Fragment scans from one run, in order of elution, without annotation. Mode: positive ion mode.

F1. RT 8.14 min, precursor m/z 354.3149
99.0610 10
117.0957 5
129.0705 5
147.0844 7
295.2792 7
313.2924 28
331.3035 84
332.3016 15
333.2944 6
354.3185 100

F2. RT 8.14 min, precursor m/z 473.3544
101.0959 15
115.1114 65
117.0892 100
173.1534 44
174.1596 15
175.1378 39
176.1337 17
177.1156 18
233.1732 40
234.1764 13

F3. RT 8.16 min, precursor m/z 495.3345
81.0307 75
115.1086 98
119.0961 80
173.1557 78
209.0419 86
214.1511 86
215.1187 75
228.1154 92
327.8015 100
447.3091 87

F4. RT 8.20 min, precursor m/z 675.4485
89.0594 81
133.0867 100
135.0884 53
233.1731 88
377.2146 62
642.9296 78
672.4467 85
673.4335 88
673.4709 65
673.9316 54

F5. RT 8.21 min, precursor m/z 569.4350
161.1007 8
163.1116 20
177.1287 11
261.2234 100
319.2635 18
366.8594 9
429.3586 9
566.6141 27
567.6247 20
569.4395 9

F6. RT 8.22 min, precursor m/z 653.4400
133.0874 100
177.1127 43
331.2034 37
342.1694 43
375.1924 40
377.2128 54
447.2784 38
650.4791 59
650.9017 58
651.9150 54

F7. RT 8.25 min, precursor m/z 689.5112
115.0780 9
117.0900 11
133.0840 9
323.7342 8
327.1707 8
429.2520 9
620.4337 9
621.4185 7
622.4008 8
689.5205 100

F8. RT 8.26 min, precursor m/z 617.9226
89.0573 46
101.0981 78
133.0869 69
179.1108 45
284.8110 49
308.7149 43
319.2435 43
377.2195 66
609.4300 100
614.9023 42

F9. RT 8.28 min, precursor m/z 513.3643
81.0515 23
101.0971 33
115.1129 74
117.0899 24
173.1537 100
185.1361 39
231.1985 53
347.2778 27
429.2874 31
501.3451 24

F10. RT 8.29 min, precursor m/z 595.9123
133.0822 47
315.2907 38
342.3563 33
385.2571 31
429.4044 33
565.3955 34
587.4156 53
587.9135 57
592.4330 33
595.9193 100

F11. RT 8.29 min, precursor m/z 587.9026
205.1416 63
228.1166 60
261.2233 78
289.1710 61
375.2031 61
417.7443 81
461.9841 70
483.7928 67
571.3338 73
585.4329 100

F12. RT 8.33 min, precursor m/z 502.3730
115.0739 8
115.1123 39
117.0925 100
118.0954 11
173.1534 52
175.1336 74
233.1751 32
234.1771 12
291.2157 15
407.3202 8

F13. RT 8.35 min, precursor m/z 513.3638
81.0312 41
115.1119 29
117.0910 27
173.1538 51
214.1542 22
231.1976 28
371.2398 17
510.3427 100
510.8473 74
511.3489 37

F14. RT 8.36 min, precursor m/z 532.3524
196.8652 7
197.0795 8
212.2324 6
235.1526 6
265.1576 6
359.2958 8
406.2745 8
522.3818 8
529.3486 7
532.3564 100

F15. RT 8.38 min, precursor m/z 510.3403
81.0318 12
115.0711 13
115.1106 75
117.0909 24
173.1512 27
228.1181 30
233.1705 11
238.1614 12
380.7858 12
510.3472 100

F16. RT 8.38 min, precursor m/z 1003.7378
115.1110 44
173.1527 100
231.1977 30
233.1733 23
249.2011 14
289.2330 16
347.2953 25
552.8716 14
1000.6276 19
1001.6560 13

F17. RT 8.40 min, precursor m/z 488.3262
120.0774 61
166.0994 67
172.1165 56
178.1120 56
229.1331 54
230.1090 58
250.1138 98
351.1974 100
408.0114 73
457.0929 67

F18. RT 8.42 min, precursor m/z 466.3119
167.1036 41
169.1944 39
174.0091 35
177.1170 100
228.1164 49
235.2027 35
399.7535 61
409.9734 59
432.6711 33
434.2991 35

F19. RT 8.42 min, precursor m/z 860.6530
89.0576 59
113.1310 53
133.1068 47
140.0679 60
169.1905 60
177.1128 100
183.2127 60
272.1927 48
685.4375 49
703.4792 54

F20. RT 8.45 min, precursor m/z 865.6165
184.0667 3
214.1559 3
228.1245 3
429.2612 3
524.8829 5
525.3240 3
774.7269 3
836.8112 3
862.5825 3
865.6231 100

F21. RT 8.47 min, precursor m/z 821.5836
178.1155 3
232.1584 3
336.2751 3
381.0898 3
424.2119 3
489.3138 3
519.3226 2
819.5364 4
819.6308 3
821.5952 100

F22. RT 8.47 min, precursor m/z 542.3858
81.0314 52
115.1110 86
173.1515 100
214.1581 43
231.1961 36
233.1774 43
243.1770 46
347.2765 39
371.2408 37
429.2812 35

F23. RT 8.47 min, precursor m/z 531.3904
101.0973 11
115.0761 14
115.1124 33
117.0908 100
173.1573 49
174.1546 16
175.1311 35
228.1198 10
233.1767 35
291.2195 15

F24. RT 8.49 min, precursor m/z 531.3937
101.0952 6
115.0754 8
115.1122 43
117.0911 100
173.1551 25
175.1348 65
176.1342 7
233.1747 22
234.1758 6
291.2171 16

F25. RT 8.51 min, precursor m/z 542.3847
81.0308 23
115.1115 73
117.0911 46
173.1541 100
175.1314 16
214.1549 27
231.1978 20
243.1749 17
289.2396 15
429.2805 25

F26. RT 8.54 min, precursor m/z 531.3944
115.0801 9
115.1114 48
116.1168 9
117.0906 100
173.1544 78
175.1324 75
176.1360 12
233.1753 49
291.2180 13
349.2527 19

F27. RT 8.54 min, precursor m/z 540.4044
81.0312 40
115.1112 67
117.0910 45
173.1532 100
185.1370 17
214.1562 40
231.1950 25
243.1768 18
289.2362 18
347.2798 25

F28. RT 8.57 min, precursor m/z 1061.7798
115.1132 51
117.0933 10
173.1535 100
174.1564 15
231.2007 49
232.2061 19
249.2063 12
289.2410 25
347.2781 15
481.3687 11

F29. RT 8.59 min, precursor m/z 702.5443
158.1133 26
261.2232 100
303.2636 26
334.8965 27
377.3062 23
494.9782 26
685.5207 31
699.4743 43
699.9791 42
702.5451 86

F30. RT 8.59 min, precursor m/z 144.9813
103.0478 25
103.9540 88
121.9645 93
123.8449 23
131.9653 51
144.9848 100

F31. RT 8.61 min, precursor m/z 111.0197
82.9383 64
97.0097 100
99.9623 35
111.0222 88

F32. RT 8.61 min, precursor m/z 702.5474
175.1304 38
203.1339 37
228.1178 59
261.2191 96
273.2351 35
397.2834 36
645.4135 47
686.5218 56
699.4554 100
700.4743 48

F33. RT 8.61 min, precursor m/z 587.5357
186.8790 59
197.0051 59
227.2371 76
228.1219 63
279.9140 80
384.1989 96
409.7784 69
501.8664 100
553.3859 85
585.5693 64

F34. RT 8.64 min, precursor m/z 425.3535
157.9617 29
184.8930 31
228.1200 100
306.2742 20
323.3094 28
331.2923 26
361.8403 29
382.2654 29
407.3511 35

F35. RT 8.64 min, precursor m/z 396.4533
111.0736 10
177.0538 6
228.1219 46
230.1006 6
331.0263 8
355.0245 5
368.1411 7
379.3004 7
379.3490 7
396.4554 100

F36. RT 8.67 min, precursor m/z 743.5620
117.0936 18
175.1132 24
233.1801 32
235.1762 19
261.2238 100
301.2707 19
377.3135 20
505.3292 18
725.5028 19
743.5695 47

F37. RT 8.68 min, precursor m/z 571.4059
81.0315 21
115.1118 84
117.0908 34
173.1535 100
185.1337 29
214.1555 46
231.1944 34
243.1759 25
347.2767 26
429.2817 19

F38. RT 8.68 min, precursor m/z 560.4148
99.0807 13
101.0954 18
115.1119 59
116.1124 9
117.0904 100
118.0982 9
173.1544 50
175.1330 62
233.1737 40
291.2155 18

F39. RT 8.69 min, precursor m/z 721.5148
87.0434 56
228.1187 100
245.1844 53
313.1941 55
329.2028 47
582.8925 53
699.9648 67
717.5451 75
718.5679 66
719.9625 51

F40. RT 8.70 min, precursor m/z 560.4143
115.0752 29
115.1122 85
117.0910 100
118.0938 10
173.1542 72
174.1603 10
175.1330 77
176.1380 13
233.1770 77
291.2177 20

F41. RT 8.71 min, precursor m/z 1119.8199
115.1120 18
117.0900 14
173.1527 100
175.1302 25
231.1954 51
233.1686 15
289.2370 50
347.2770 34
405.3216 18
1119.8258 32

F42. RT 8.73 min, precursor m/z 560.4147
101.0953 10
115.0758 10
115.1115 68
117.0908 100
118.0955 7
173.1542 43
175.1327 46
231.1909 10
233.1745 39
291.2133 16

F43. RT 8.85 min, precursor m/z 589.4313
101.0941 10
115.0751 16
115.1121 67
117.0912 100
118.0923 11
173.1542 71
174.1582 12
175.1327 54
233.1744 19
291.2176 23

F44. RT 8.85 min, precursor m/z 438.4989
110.1051 8
155.1068 7
157.1295 9
183.1149 10
206.1439 8
214.2568 9
249.0816 9
272.0588 11
320.0150 6
438.5015 100

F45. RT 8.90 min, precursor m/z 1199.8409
309.2205 2
334.2577 2
621.7137 2
648.7101 2
923.2025 3
1020.0143 2
1128.5948 2
1137.9098 2
1179.8064 2
1199.8583 100

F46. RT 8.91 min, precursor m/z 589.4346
101.0959 12
115.0743 14
115.1114 85
117.0909 100
118.0950 11
173.1525 59
175.1329 74
233.1738 37
291.2180 26
349.2597 9

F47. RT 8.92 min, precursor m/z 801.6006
175.1339 39
177.1244 24
193.1250 31
261.2198 89
262.2275 27
291.2171 21
309.2086 21
319.2624 100
320.2695 23
377.3068 40

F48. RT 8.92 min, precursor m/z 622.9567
115.1004 32
115.1127 50
117.0893 37
118.0942 31
173.1529 34
228.1214 100
292.2174 28
330.0201 29
477.9870 28
622.9579 78

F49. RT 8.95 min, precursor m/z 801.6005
163.1124 18
175.1345 24
233.1813 26
261.2219 100
301.2518 17
319.2596 26
435.3529 19
611.4293 23
665.5681 22
801.6019 38

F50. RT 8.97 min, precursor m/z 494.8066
121.0147 37
208.8844 31
228.1185 50
273.7934 39
276.7983 34
318.7913 100
335.1755 35
471.7990 51
487.8068 37
489.8062 96

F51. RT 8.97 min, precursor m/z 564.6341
87.0529 10
228.1203 45
282.2796 37
310.3134 13
311.3165 14
317.1062 9
357.1449 16
387.2874 12
449.1945 8
564.6403 100

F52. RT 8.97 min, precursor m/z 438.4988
183.1758 13
233.0475 15
275.0471 13
318.9149 11
332.7283 10
339.2846 8
351.7661 17
363.9969 17
418.2346 13
438.5023 100

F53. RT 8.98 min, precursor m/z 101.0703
100.0758 32
100.0911 14
101.0710 100

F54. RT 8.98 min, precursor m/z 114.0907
114.0920 100
114.3156 3

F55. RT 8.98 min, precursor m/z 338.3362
95.0859 7
107.0843 9
141.0906 9
163.1463 6
165.1673 8
186.2019 10
190.0009 7
207.0234 10
321.4012 10
338.3376 100

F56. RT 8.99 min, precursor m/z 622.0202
117.0988 38
159.1165 20
159.1347 20
180.8706 43
228.1169 22
342.7691 25
349.9637 25
618.9278 35
619.4050 23
622.0286 100

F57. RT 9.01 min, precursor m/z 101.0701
100.0691 2
101.0706 100
101.0915 18

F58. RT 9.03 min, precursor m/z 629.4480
81.0309 30
115.1112 51
116.1155 18
117.0911 43
173.1528 100
175.1286 18
214.1534 36
231.1946 24
233.1760 34
445.3136 15

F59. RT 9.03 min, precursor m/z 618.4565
101.0939 12
115.1120 100
116.1149 16
117.0907 72
118.0964 10
173.1523 64
175.1333 92
176.1355 9
233.1751 51
291.2198 28

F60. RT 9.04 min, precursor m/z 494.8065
226.1079 38
228.1228 100
229.1203 47
299.9286 28
310.0540 54
316.8040 27
318.7975 56
383.0681 29
453.7805 55
489.8113 48

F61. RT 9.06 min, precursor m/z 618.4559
101.0963 15
115.0753 11
115.1113 65
117.0911 100
173.1532 77
174.1599 14
175.1339 77
233.1747 44
291.2167 20
349.2584 15

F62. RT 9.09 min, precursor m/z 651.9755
83.0855 14
115.1129 30
117.0905 15
173.1527 63
174.1625 13
175.1341 23
233.1690 26
407.3036 15
649.4916 16
651.9793 100

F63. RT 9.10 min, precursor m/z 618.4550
115.0746 16
115.1119 61
117.0906 100
173.1527 72
174.1550 17
175.1328 67
231.1965 10
233.1744 53
291.2152 22
349.2517 12

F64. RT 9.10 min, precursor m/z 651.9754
173.1553 37
175.1351 64
217.1980 23
387.2734 27
447.2873 28
487.3234 25
610.0331 22
649.4330 48
649.5114 27
651.9817 100

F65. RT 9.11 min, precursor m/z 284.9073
83.0837 21
138.0637 17
141.0863 18
175.8570 18
210.8962 32
215.8936 21
228.1179 100
233.9054 41
243.8847 32
261.9019 69

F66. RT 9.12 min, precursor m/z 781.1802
223.0653 6
300.0623 5
356.0725 9
371.1045 7
372.1045 10
373.1031 10
374.1056 7
447.1125 8
743.2126 5
781.1880 100

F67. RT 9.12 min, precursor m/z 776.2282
223.0655 26
281.0499 47
297.0803 29
299.0594 82
355.0701 96
356.0687 58
371.1003 100
372.1017 35
373.0960 27
445.1216 41

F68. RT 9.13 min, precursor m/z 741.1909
221.0924 19
225.0466 22
239.0952 22
281.0487 55
299.0588 100
300.0585 24
415.0349 21
429.0858 39
503.1021 34
504.1141 26

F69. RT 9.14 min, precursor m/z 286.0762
152.0676 12
201.0778 14
203.8560 14
215.8928 12
228.1210 100
228.8983 11
240.0635 15
243.8822 18
251.9142 11
261.8958 14

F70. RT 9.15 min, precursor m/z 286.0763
217.8922 12
222.8612 18
228.1186 100
241.1626 18
243.8878 14
251.9052 15
261.8876 17
263.8881 29
284.2925 29
284.3389 31

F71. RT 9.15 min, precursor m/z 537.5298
228.1231 72
282.2807 100
283.2794 77
299.3020 32
318.7863 25
408.7926 24
426.7961 24
471.8022 42
489.7996 100
537.5271 78

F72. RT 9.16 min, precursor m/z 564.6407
158.1250 10
228.1207 21
282.2803 23
283.2874 21
310.3077 23
322.9653 8
327.3331 12
345.8071 8
562.8668 10
564.6424 100

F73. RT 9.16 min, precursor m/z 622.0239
115.0803 22
115.1111 65
116.1186 23
117.0932 96
158.1121 20
173.1544 24
175.1348 75
228.1162 27
233.1761 39
622.0225 100

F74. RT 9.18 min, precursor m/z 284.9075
174.9884 37
202.8574 34
215.8893 47
228.1232 100
243.8823 96
244.8846 34
245.8841 33
261.8899 69
262.8981 32
283.2642 31

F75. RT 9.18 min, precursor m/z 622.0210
168.1218 19
175.1305 14
213.9775 13
217.1036 13
233.1649 22
291.2220 21
428.0005 14
485.2251 13
618.4398 15
622.0272 100

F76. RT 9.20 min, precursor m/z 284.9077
99.9623 35
153.0867 35
187.1221 31
202.8719 31
215.8957 87
228.1220 100
233.9011 30
251.9101 29
261.8892 30
281.8996 51

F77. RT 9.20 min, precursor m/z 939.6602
228.1130 4
270.1708 4
321.2248 4
445.2841 3
555.3569 4
559.4258 3
565.9547 4
720.5081 3
937.6461 4
939.6683 100

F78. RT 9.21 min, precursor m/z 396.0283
195.1198 11
228.1199 100
229.1285 10
243.9328 10
336.3081 12
378.3018 10
393.2253 7
394.3377 7

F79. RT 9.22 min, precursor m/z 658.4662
81.0303 24
101.0977 20
115.1113 48
117.0910 20
173.1533 100
214.1569 22
231.1925 26
243.1748 40
272.2019 17
347.2779 20

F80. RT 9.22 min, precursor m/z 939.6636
184.8920 3
228.1237 3
371.1020 3
441.2885 3
769.6467 3
935.7025 6
936.6794 5
937.6527 3
937.7176 3
939.6752 100

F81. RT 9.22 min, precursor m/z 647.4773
101.0961 25
115.1101 42
117.0930 100
173.1546 87
174.1570 21
175.1342 95
176.1370 21
231.1896 21
233.1817 29
349.2557 21

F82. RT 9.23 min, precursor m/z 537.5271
228.1200 32
282.2878 92
283.2838 39
299.3062 63
318.7912 100
408.7845 46
453.7881 34
471.7944 79
489.8068 92
512.8275 42

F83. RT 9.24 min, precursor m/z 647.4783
101.0963 28
115.1121 62
117.0912 81
173.1558 100
175.1330 53
233.1771 52
291.2171 23
349.2569 20
407.3010 8
408.3068 12

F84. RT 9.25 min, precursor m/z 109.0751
108.0808 51
109.0778 100

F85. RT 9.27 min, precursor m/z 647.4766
115.1115 74
117.0915 100
118.0937 9
173.1538 85
175.1350 36
176.1372 13
233.1734 43
291.2183 21
349.2633 9
407.3004 9

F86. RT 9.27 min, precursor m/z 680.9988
97.0633 17
117.0895 34
173.1544 37
175.1348 21
228.1200 22
231.1881 27
371.2175 16
465.3369 16
480.3425 16
681.0051 100

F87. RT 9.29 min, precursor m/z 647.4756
101.0955 14
115.0775 15
115.1111 95
117.0911 99
118.0934 20
173.1531 90
175.1330 100
233.1748 71
291.2123 22
407.3036 14

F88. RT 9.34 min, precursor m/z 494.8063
107.9679 50
224.0392 52
228.1259 82
274.7989 100
300.0367 58
318.7957 99
343.0612 66
416.2173 52
426.8016 76
489.8177 85

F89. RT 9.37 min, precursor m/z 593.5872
111.1190 6
191.1276 9
296.2962 6
309.3253 29
310.3083 100
311.3110 6
327.3372 13
567.0444 6
590.7377 10
591.3833 8

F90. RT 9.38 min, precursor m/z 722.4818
383.1414 28
439.2031 57
495.2657 90
496.2656 32
551.3263 85
552.3311 34
607.3880 62
663.4539 100
664.4609 52
685.4256 40

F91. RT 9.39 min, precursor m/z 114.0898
96.0869 26
114.0934 100

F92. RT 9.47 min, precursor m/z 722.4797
157.1246 32
173.1570 33
228.1169 61
259.0058 34
313.1996 33
439.2021 64
495.2555 55
551.3134 33
663.4500 100
664.4526 50

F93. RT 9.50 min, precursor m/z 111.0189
92.9027 100

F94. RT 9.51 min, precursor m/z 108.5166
98.9442 100

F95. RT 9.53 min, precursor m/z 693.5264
115.1110 47
173.1543 100
214.1589 24
231.2025 22
289.2326 36
291.2156 19
301.2178 44
330.2427 27
429.2719 31
693.5179 19

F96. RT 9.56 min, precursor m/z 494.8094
265.1993 40
271.3213 23
277.0259 25
318.7924 29
381.7892 23
387.9783 23
426.8080 30
442.7869 24
471.7874 28
489.8113 100

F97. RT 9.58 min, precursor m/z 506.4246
183.2141 86
228.1233 43
265.1931 100
270.0018 33
298.0107 29
353.1400 29
404.7840 34
447.3857 29
463.3172 31
503.3747 29

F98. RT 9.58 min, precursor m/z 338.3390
97.0021 35
135.1207 33
161.9876 30
213.0414 24
215.8930 23
297.0251 28
300.0244 26
305.0897 24
320.2816 23
321.3180 100

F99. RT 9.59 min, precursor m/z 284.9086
174.0903 40
198.1852 21
202.8680 33
215.8875 38
233.9021 63
235.8991 39
243.8787 32
261.8952 100
263.8883 26
279.9129 23

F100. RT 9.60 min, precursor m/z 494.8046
228.1211 54
252.2472 56
274.7987 36
302.0139 29
318.7974 51
336.8016 34
408.7845 33
465.7782 49
471.7825 53
489.8066 100

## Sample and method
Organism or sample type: Homo sapiens
MS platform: maXis
Preparation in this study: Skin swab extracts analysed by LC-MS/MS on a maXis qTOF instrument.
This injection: material: skin swab extract
Project: skin swabs
